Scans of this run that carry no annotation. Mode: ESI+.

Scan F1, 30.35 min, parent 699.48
strong (> 30 %): m/z 200.966; 219.269; 271.849; 283.245; 288.239; 295.344; 341.187; 369.377; 387.265; 459.458; 468.862; 527.374; 589.666; 681.616

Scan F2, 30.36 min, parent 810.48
strong (> 30 %): m/z 793.276
medium (10–30 %): m/z 291.187; 794.347
weak (≤ 10 %): m/z 265.133; 309.157; 335.155; 353.163; 397.021; 485.124; 529.214; 549.474; 667.238; 749.379; 775.414

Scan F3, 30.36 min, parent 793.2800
strong (> 30 %): m/z 291.240; 335.178; 705.265; 749.317
medium (10–30 %): m/z 265.152; 279.250; 299.212; 309.232; 343.154; 353.160; 511.438; 573.309; 667.288; 775.350

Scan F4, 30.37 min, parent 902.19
strong (> 30 %): m/z 623.493; 624.481; 883.161; 884.190
medium (10–30 %): m/z 882.375
weak (≤ 10 %): m/z 555.112

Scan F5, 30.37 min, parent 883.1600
strong (> 30 %): m/z 623.488
medium (10–30 %): m/z 313.256; 367.331; 706.865
weak (≤ 10 %): m/z 293.246; 311.304; 555.043; 641.644; 707.954; 724.771

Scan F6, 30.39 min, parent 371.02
strong (> 30 %): m/z 328.960
medium (10–30 %): m/z 195.015; 311.004; 353.026
weak (≤ 10 %): m/z 116.906; 202.991; 237.083; 252.849; 268.918; 294.938

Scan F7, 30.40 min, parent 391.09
strong (> 30 %): m/z 148.908; 279.066
medium (10–30 %): m/z 166.923; 371.967
weak (≤ 10 %): m/z 112.923; 194.952; 373.125

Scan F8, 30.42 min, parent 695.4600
strong (> 30 %): m/z 385.307
medium (10–30 %): m/z 197.163; 205.226; 209.065; 211.107; 223.192; 225.163; 227.229; 235.249; 237.233; 243.001; 251.118; 253.164; 367.364

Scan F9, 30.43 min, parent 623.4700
strong (> 30 %): m/z 313.234
medium (10–30 %): m/z 211.116; 237.172; 293.155; 367.234
weak (≤ 10 %): m/z 187.071; 199.100; 213.143; 223.121; 239.207; 251.131; 269.196; 297.291; 311.291

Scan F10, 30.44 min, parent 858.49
strong (> 30 %): m/z 528.320; 546.359; 548.421; 574.365; 575.344; 576.360; 592.382
medium (10–30 %): m/z 529.595; 530.475; 547.387; 577.431; 651.489; 798.490; 839.642

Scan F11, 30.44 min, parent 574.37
strong (> 30 %): m/z 264.039; 514.417
medium (10–30 %): m/z 204.024; 209.263; 385.427; 515.515
weak (≤ 10 %): m/z 171.059; 220.886; 246.281; 267.129; 355.117; 435.477; 443.436; 556.447

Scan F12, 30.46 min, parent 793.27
strong (> 30 %): m/z 291.238; 335.179; 705.352; 749.174
medium (10–30 %): m/z 220.969; 247.228; 299.151; 309.159; 353.108; 387.226; 485.309; 661.337; 667.399; 774.716

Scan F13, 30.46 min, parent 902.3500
strong (> 30 %): m/z 623.454; 624.467; 883.162; 884.168
medium (10–30 %): m/z 882.349
weak (≤ 10 %): m/z 574.471; 592.399

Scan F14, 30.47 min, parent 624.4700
strong (> 30 %): m/z 313.232; 314.279; 367.309
medium (10–30 %): m/z 225.179; 239.139; 293.230; 294.319; 311.156; 312.294; 368.281
weak (≤ 10 %): m/z 171.034; 180.935; 195.209; 227.111

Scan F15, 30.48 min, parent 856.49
strong (> 30 %): m/z 528.366; 546.344; 574.322; 575.351; 837.483; 838.368
medium (10–30 %): m/z 529.318; 547.272; 578.446; 592.288; 631.550; 649.485; 763.256; 836.854

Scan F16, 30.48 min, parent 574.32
strong (> 30 %): m/z 264.024; 514.276
medium (10–30 %): m/z 246.062; 293.115; 515.272
weak (≤ 10 %): m/z 170.121; 190.057; 204.181; 207.252; 297.234; 312.154; 386.101; 533.128; 546.648

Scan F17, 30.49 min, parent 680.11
strong (> 30 %): m/z 661.497; 662.584; 663.404
medium (10–30 %): m/z 435.332
weak (≤ 10 %): m/z 209.193; 336.229; 436.446; 453.403; 504.375; 522.423; 600.501; 619.184; 627.049; 660.243

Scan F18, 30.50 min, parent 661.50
strong (> 30 %): m/z 436.347; 452.467; 562.450; 643.431; 644.546
medium (10–30 %): m/z 210.104; 309.228; 336.321; 337.229; 435.269; 437.308; 453.373; 544.312; 563.387

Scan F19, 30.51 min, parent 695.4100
strong (> 30 %): m/z 385.252
medium (10–30 %): m/z 199.057; 201.080; 209.188; 211.226; 213.119; 221.124; 223.100; 225.176; 227.150; 237.139; 247.068; 293.293; 367.287

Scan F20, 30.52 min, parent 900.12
strong (> 30 %): m/z 623.435; 883.408
medium (10–30 %): m/z 882.677
weak (≤ 10 %): m/z 313.376; 555.271; 699.435; 881.243

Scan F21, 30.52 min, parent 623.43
strong (> 30 %): m/z 313.298; 367.329
medium (10–30 %): m/z 293.282; 311.191
weak (≤ 10 %): m/z 199.199; 209.031; 211.152; 213.043; 223.128; 225.042; 237.027; 239.036; 297.292; 349.344

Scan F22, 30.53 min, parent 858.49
strong (> 30 %): m/z 528.361; 546.341; 574.293; 575.354; 576.387; 592.297
medium (10–30 %): m/z 530.354; 547.342; 548.369; 577.382; 593.278; 594.342; 839.470
weak (≤ 10 %): m/z 529.351

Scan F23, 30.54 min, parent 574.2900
strong (> 30 %): m/z 264.026; 514.352
medium (10–30 %): m/z 515.402; 556.436
weak (≤ 10 %): m/z 198.029; 200.092; 203.948; 223.174; 246.100; 293.042; 303.264; 385.448; 413.236; 426.239

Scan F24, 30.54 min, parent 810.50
strong (> 30 %): m/z 793.266
medium (10–30 %): m/z 291.185; 794.282
weak (≤ 10 %): m/z 264.911; 309.186; 335.249; 353.149; 397.152; 485.132; 667.202; 705.331; 749.385; 775.424; 791.915

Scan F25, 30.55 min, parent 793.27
strong (> 30 %): m/z 291.255; 335.093; 705.384; 749.328
medium (10–30 %): m/z 234.977; 247.076; 299.206; 309.003; 397.211; 441.262; 469.082; 485.238; 617.156; 661.209

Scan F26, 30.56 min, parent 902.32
strong (> 30 %): m/z 623.471; 624.449; 883.151; 884.118
weak (≤ 10 %): m/z 574.398; 592.298; 882.319

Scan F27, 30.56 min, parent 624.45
strong (> 30 %): m/z 313.373; 314.331; 367.330
medium (10–30 %): m/z 212.908; 239.133; 265.207; 293.294; 311.346; 368.359
weak (≤ 10 %): m/z 183.028; 198.970; 209.050; 211.137; 223.151

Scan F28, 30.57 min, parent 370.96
strong (> 30 %): m/z 329.030
medium (10–30 %): m/z 195.056; 310.967; 353.047
weak (≤ 10 %): m/z 116.845; 268.827; 295.025

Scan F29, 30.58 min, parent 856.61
strong (> 30 %): m/z 528.296; 546.330; 574.342; 838.375
medium (10–30 %): m/z 529.374; 547.457; 575.384; 578.556; 592.342; 631.579; 649.444; 796.413; 837.440; 839.376

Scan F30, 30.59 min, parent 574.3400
strong (> 30 %): m/z 264.085; 514.270
medium (10–30 %): m/z 189.983; 293.203; 413.289; 515.299
weak (≤ 10 %): m/z 170.027; 179.015; 204.144; 245.907; 311.308; 366.141; 444.175; 532.376

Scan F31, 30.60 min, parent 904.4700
strong (> 30 %): m/z 574.313; 575.339; 592.275; 626.462; 886.217
medium (10–30 %): m/z 576.342; 593.311; 594.416; 624.465; 625.477; 645.481; 884.941
weak (≤ 10 %): m/z 426.300; 887.364

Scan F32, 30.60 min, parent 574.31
strong (> 30 %): m/z 264.158; 514.307; 515.485
medium (10–30 %): m/z 183.163; 185.104; 267.165; 385.346
weak (≤ 10 %): m/z 171.135; 195.044; 246.007; 273.078; 348.268; 416.130; 557.473

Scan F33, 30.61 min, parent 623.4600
strong (> 30 %): m/z 313.274; 367.303
medium (10–30 %): m/z 211.022; 213.204; 239.053; 293.305; 311.189
weak (≤ 10 %): m/z 185.018; 197.067; 199.193; 200.996; 221.070; 227.243; 349.333

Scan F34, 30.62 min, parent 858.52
strong (> 30 %): m/z 528.338; 546.322; 574.307; 575.422; 592.331
medium (10–30 %): m/z 530.349; 547.331; 548.308; 576.384; 796.514; 798.603; 839.323
weak (≤ 10 %): m/z 529.337; 649.574

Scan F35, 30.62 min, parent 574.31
strong (> 30 %): m/z 514.338; 515.346
medium (10–30 %): m/z 190.166; 246.034; 264.145; 385.284; 556.331
weak (≤ 10 %): m/z 170.039; 181.024; 197.015; 204.038; 265.161; 267.169; 326.769

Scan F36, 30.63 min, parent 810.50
strong (> 30 %): m/z 793.310
medium (10–30 %): m/z 291.163; 794.342
weak (≤ 10 %): m/z 265.026; 309.011; 335.242; 397.164; 441.190; 529.204; 549.402; 667.333; 705.240; 749.308; 775.245

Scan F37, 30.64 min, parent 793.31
strong (> 30 %): m/z 247.239; 291.275; 335.137; 705.284; 749.324
medium (10–30 %): m/z 265.084; 299.179; 309.132; 353.045; 397.144; 513.222; 529.212; 667.260; 775.261

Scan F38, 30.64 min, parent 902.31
strong (> 30 %): m/z 623.483; 624.487; 883.242; 884.178
medium (10–30 %): m/z 574.325; 882.577
weak (≤ 10 %): m/z 555.269; 575.437; 592.361

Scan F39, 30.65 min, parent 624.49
strong (> 30 %): m/z 313.260; 314.292; 367.307
medium (10–30 %): m/z 195.062; 209.176; 213.231; 225.130; 239.192; 293.166; 311.160
weak (≤ 10 %): m/z 197.150; 237.007; 251.215; 368.332

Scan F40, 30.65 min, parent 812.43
strong (> 30 %): m/z 793.307; 794.327
medium (10–30 %): m/z 795.404
weak (≤ 10 %): m/z 291.172; 292.234; 309.075; 335.145; 353.139; 397.188; 441.224; 613.528; 617.799; 705.308; 749.284

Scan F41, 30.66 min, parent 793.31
strong (> 30 %): m/z 291.265; 705.280; 749.362
medium (10–30 %): m/z 247.139; 299.269; 309.169; 317.145; 335.126; 343.365; 353.253; 397.149; 513.200; 529.095; 667.355

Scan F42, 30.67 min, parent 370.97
strong (> 30 %): m/z 328.985
medium (10–30 %): m/z 194.988; 311.017; 353.001
weak (≤ 10 %): m/z 203.079; 237.049; 268.973; 286.991; 295.059

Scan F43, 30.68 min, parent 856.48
strong (> 30 %): m/z 546.308; 574.279; 837.320; 838.358
medium (10–30 %): m/z 528.297; 575.387; 592.361
weak (≤ 10 %): m/z 529.395; 547.333; 578.549; 631.521; 649.439; 796.556; 839.463

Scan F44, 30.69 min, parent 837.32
strong (> 30 %): m/z 291.325; 299.262; 305.137; 319.389; 485.168; 557.456; 705.271; 749.155; 793.289; 819.731; 820.341
medium (10–30 %): m/z 247.106; 317.351; 528.440

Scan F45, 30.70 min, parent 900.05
strong (> 30 %): m/z 623.467; 883.209
medium (10–30 %): m/z 881.272; 882.424
weak (≤ 10 %): m/z 313.323; 555.184; 621.408; 699.308; 880.571

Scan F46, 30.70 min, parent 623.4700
strong (> 30 %): m/z 293.249; 313.297; 367.271
medium (10–30 %): m/z 180.978; 183.071; 199.119; 209.105; 211.157; 213.216; 223.169; 239.206; 311.284; 349.421
weak (≤ 10 %): m/z 297.363

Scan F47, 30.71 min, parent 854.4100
strong (> 30 %): m/z 836.043; 837.346
medium (10–30 %): m/z 291.225; 576.448
weak (≤ 10 %): m/z 335.091; 485.161; 574.332; 575.418; 577.539; 579.455; 594.608; 793.273; 834.522; 838.290

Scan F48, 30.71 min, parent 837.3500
strong (> 30 %): m/z 291.194; 575.826; 576.474
medium (10–30 %): m/z 309.079; 335.158; 353.188; 397.062; 441.272; 557.358; 711.384; 749.301; 793.346; 818.416
weak (≤ 10 %): m/z 513.465

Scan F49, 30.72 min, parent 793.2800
strong (> 30 %): m/z 291.243; 335.162
medium (10–30 %): m/z 247.205; 308.999; 343.211; 353.280; 397.137; 469.291; 485.300; 529.150; 573.226; 667.383; 705.357; 749.266

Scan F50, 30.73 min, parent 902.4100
strong (> 30 %): m/z 623.471; 624.490; 883.114; 884.180
medium (10–30 %): m/z 574.328; 592.348
weak (≤ 10 %): m/z 514.292; 575.342; 593.366; 625.598; 842.548; 882.215

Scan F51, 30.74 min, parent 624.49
strong (> 30 %): m/z 313.180; 314.317; 367.297
medium (10–30 %): m/z 185.093; 293.177; 294.184; 311.246; 368.320
weak (≤ 10 %): m/z 183.053; 195.048; 197.147; 199.047; 211.100; 227.135

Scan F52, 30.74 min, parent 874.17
strong (> 30 %): m/z 594.319; 673.492; 837.857; 854.352; 855.508; 856.614
medium (10–30 %): m/z 593.343; 601.759; 647.652; 674.671; 782.963; 836.949; 842.958; 846.904

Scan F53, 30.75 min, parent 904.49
strong (> 30 %): m/z 574.377; 575.372; 592.320
medium (10–30 %): m/z 593.382; 594.385; 626.563; 842.487; 885.552
weak (≤ 10 %): m/z 426.389; 514.227; 576.476; 695.430; 843.442; 886.373

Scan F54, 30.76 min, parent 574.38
strong (> 30 %): m/z 264.103; 514.265; 515.282
medium (10–30 %): m/z 204.091; 246.047; 385.416; 556.130
weak (≤ 10 %): m/z 171.854; 195.092; 223.895; 383.448; 414.357; 428.351; 483.118

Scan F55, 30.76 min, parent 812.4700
strong (> 30 %): m/z 793.316; 794.323
medium (10–30 %): m/z 795.309
weak (≤ 10 %): m/z 291.216; 292.286; 309.208; 335.186; 353.130; 397.191; 441.144; 613.452; 617.905; 705.316; 749.350

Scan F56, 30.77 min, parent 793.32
strong (> 30 %): m/z 291.239; 335.144; 749.231
medium (10–30 %): m/z 255.284; 265.219; 441.273; 480.533; 485.370; 513.287; 557.399; 569.489; 570.610; 661.278; 775.366

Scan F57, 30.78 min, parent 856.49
strong (> 30 %): m/z 574.323; 837.335; 838.350
medium (10–30 %): m/z 528.359; 546.291
weak (≤ 10 %): m/z 291.156; 335.109; 353.133; 529.326; 575.382; 592.238; 631.495; 649.481; 839.306

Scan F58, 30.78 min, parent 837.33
strong (> 30 %): m/z 265.121; 291.183; 309.035; 335.111; 397.136; 793.443
medium (10–30 %): m/z 247.226; 343.303; 353.073; 485.340; 557.070; 711.260; 731.329; 819.165

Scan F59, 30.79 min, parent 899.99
strong (> 30 %): m/z 622.467; 623.466; 881.277; 882.279; 883.267
medium (10–30 %): m/z 621.449; 699.495; 880.575
weak (≤ 10 %): m/z 555.155; 700.488; 791.163; 846.211; 863.167; 864.268

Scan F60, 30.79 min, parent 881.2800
strong (> 30 %): m/z 621.432; 622.480; 791.123; 863.540
medium (10–30 %): m/z 311.244; 367.156; 458.992; 534.914; 615.677; 616.589; 647.220; 700.900; 773.227; 862.573

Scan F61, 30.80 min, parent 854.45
strong (> 30 %): m/z 837.293
medium (10–30 %): m/z 576.456; 835.991
weak (≤ 10 %): m/z 291.148; 309.146; 335.209; 353.166; 397.168; 574.369; 575.442; 577.575; 793.351; 834.555; 838.324

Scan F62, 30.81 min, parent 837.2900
strong (> 30 %): m/z 291.304; 575.948; 576.571; 793.404
medium (10–30 %): m/z 247.210; 309.230; 335.091; 353.282; 485.365; 529.297; 601.465; 617.359; 711.196; 749.172

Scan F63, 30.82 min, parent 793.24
strong (> 30 %): m/z 291.252; 705.321; 749.412
medium (10–30 %): m/z 247.199; 265.008; 299.109; 309.049; 335.052; 352.985; 529.457; 569.472; 573.178; 667.350; 774.377

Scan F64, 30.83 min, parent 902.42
strong (> 30 %): m/z 574.367; 623.458; 624.493; 884.145
medium (10–30 %): m/z 575.456; 592.309; 625.533; 883.183
weak (≤ 10 %): m/z 514.297; 593.442; 695.416; 842.496; 882.553; 885.390

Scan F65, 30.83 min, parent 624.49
strong (> 30 %): m/z 293.265; 313.213; 314.265; 367.254; 368.320
medium (10–30 %): m/z 182.978; 294.297; 311.322; 532.261
weak (≤ 10 %): m/z 172.030; 185.053; 227.085; 296.285; 350.239

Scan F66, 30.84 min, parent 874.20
strong (> 30 %): m/z 597.420; 855.552; 856.404; 857.309
medium (10–30 %): m/z 533.146; 575.460; 593.366; 594.337; 595.342; 596.467; 673.436; 837.675; 854.539
weak (≤ 10 %): m/z 534.378

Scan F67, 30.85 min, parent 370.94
strong (> 30 %): m/z 328.958
medium (10–30 %): m/z 195.038; 311.031; 353.069
weak (≤ 10 %): m/z 116.844; 203.056; 237.006; 268.949; 287.010; 295.012

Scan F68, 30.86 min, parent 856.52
strong (> 30 %): m/z 837.372; 838.346
medium (10–30 %): m/z 574.364; 839.406
weak (≤ 10 %): m/z 291.099; 309.132; 335.167; 353.238; 397.103; 528.370; 546.339; 575.391; 592.295; 796.470

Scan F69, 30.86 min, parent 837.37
strong (> 30 %): m/z 291.154; 335.205; 749.425; 793.227
medium (10–30 %): m/z 247.216; 309.121; 317.286; 353.169; 396.974; 441.131; 513.211; 529.240; 705.309; 711.117

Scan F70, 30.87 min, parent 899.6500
strong (> 30 %): m/z 621.483; 881.224
medium (10–30 %): m/z 699.491; 880.476; 882.237
weak (≤ 10 %): m/z 291.141; 647.284; 698.523; 700.453; 704.784; 791.236; 844.586; 863.029; 864.214

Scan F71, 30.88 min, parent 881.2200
strong (> 30 %): m/z 616.404; 621.472; 791.320; 862.597; 863.346
medium (10–30 %): m/z 311.118; 367.274; 369.131; 531.123; 614.332; 615.391; 617.360; 755.390; 773.353

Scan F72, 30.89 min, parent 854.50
strong (> 30 %): m/z 837.323
medium (10–30 %): m/z 291.257; 836.123; 838.359
weak (≤ 10 %): m/z 309.196; 335.141; 353.086; 397.266; 485.248; 529.262; 576.470; 577.548; 793.355; 835.334

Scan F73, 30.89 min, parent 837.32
strong (> 30 %): m/z 291.195; 309.174; 485.222; 576.414; 749.317; 793.362
medium (10–30 %): m/z 247.129; 279.276; 319.339; 353.223; 397.245; 573.173; 575.450; 818.626

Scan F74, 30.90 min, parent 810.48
strong (> 30 %): m/z 793.377
medium (10–30 %): m/z 291.260; 791.426; 792.646; 794.377
weak (≤ 10 %): m/z 265.116; 309.098; 335.122; 353.132; 397.078; 485.268; 549.506; 705.252; 749.401

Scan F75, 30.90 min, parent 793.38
strong (> 30 %): m/z 247.134; 291.173; 335.068; 397.198; 481.380; 482.458; 529.223; 568.440; 569.485; 587.462; 666.836; 705.309; 749.279; 774.565

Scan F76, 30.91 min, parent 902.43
strong (> 30 %): m/z 574.378; 592.305; 624.487; 883.502; 884.248
medium (10–30 %): m/z 575.444; 593.403; 623.450; 625.528
weak (≤ 10 %): m/z 514.400; 695.520; 842.465; 882.618; 885.376

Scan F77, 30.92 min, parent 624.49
strong (> 30 %): m/z 293.316; 313.268; 314.159; 367.216
medium (10–30 %): m/z 195.095; 197.200; 223.166; 225.126; 240.135; 251.131; 294.262; 311.155; 341.320; 368.320

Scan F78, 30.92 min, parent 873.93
strong (> 30 %): m/z 594.222; 855.013; 855.798
medium (10–30 %): m/z 534.332; 593.249; 595.167; 629.264; 647.528; 673.582; 813.128; 836.906; 840.254; 854.149; 863.309

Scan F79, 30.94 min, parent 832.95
strong (> 30 %): m/z 589.419
medium (10–30 %): m/z 539.242; 815.386
weak (≤ 10 %): m/z 577.288

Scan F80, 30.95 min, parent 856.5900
strong (> 30 %): m/z 837.299; 838.322
medium (10–30 %): m/z 546.314; 574.246; 839.374
weak (≤ 10 %): m/z 291.210; 528.283; 529.304; 575.300; 592.364; 649.562; 750.286; 794.210; 796.418

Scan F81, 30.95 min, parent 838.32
strong (> 30 %): m/z 291.107; 793.333
medium (10–30 %): m/z 247.257; 299.230; 309.095; 335.142; 353.027; 397.181; 485.235; 529.263; 573.270; 711.380; 749.219; 794.491

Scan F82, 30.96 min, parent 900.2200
strong (> 30 %): m/z 623.502; 881.298; 882.245; 883.265
medium (10–30 %): m/z 621.617; 622.503
weak (≤ 10 %): m/z 313.228; 699.497; 863.158; 880.447

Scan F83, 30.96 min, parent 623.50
strong (> 30 %): m/z 311.210; 312.346; 313.377; 367.350
medium (10–30 %): m/z 183.030; 219.147; 223.140; 225.204; 239.149; 293.336; 294.218; 339.313; 368.358; 386.241

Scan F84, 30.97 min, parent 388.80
strong (> 30 %): m/z 195.002; 370.447; 371.194
medium (10–30 %): m/z 297.106; 298.074; 345.934; 360.132; 372.269
weak (≤ 10 %): m/z 122.055; 204.165; 279.044; 288.114; 301.344; 324.208

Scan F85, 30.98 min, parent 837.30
strong (> 30 %): m/z 291.213; 299.292; 308.999; 335.190; 469.106; 576.626; 793.221
medium (10–30 %): m/z 265.142; 441.304; 485.237; 528.855; 529.474; 575.509; 749.451

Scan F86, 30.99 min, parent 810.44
strong (> 30 %): m/z 791.444; 792.464; 793.327
weak (≤ 10 %): m/z 291.232; 335.081; 353.168; 480.287; 482.405; 568.579; 569.550; 586.423; 587.530; 705.441; 794.326

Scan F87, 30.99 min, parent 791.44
strong (> 30 %): m/z 480.323; 482.394; 568.464; 569.529; 586.445
medium (10–30 %): m/z 257.279; 550.523; 613.287; 773.512
weak (≤ 10 %): m/z 276.250; 294.354; 494.426; 587.540; 774.649

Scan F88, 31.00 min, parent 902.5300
strong (> 30 %): m/z 574.303; 592.271; 624.464; 884.251
medium (10–30 %): m/z 575.305; 593.359; 623.587; 625.484; 842.496; 883.536; 885.342
weak (≤ 10 %): m/z 695.487; 843.383; 882.696

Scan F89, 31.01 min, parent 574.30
strong (> 30 %): m/z 264.049; 514.260; 515.412
medium (10–30 %): m/z 172.060; 185.237; 215.226; 218.148; 246.231; 354.320; 385.199; 413.355
weak (≤ 10 %): m/z 239.156; 293.235; 556.247

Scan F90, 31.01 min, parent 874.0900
strong (> 30 %): m/z 534.363; 593.311; 594.261; 855.332
medium (10–30 %): m/z 533.209; 561.376; 595.491; 597.162; 646.487; 647.500; 828.684; 840.232; 854.406; 856.312

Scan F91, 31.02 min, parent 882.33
strong (> 30 %): m/z 589.432; 832.913
medium (10–30 %): m/z 539.298
weak (≤ 10 %): m/z 574.393; 577.200; 606.569; 607.344; 621.522; 815.395; 863.446; 864.578

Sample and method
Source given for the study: Uncultured marine microbial community
Instrument: LTQ
This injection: material: marine particulate organic matter; method: positive ionization, LTQ; setting: water column depth 140 m; extract: intact polar lipids
Project: Intact Polar Lipids from Marine Particulate Org Surface
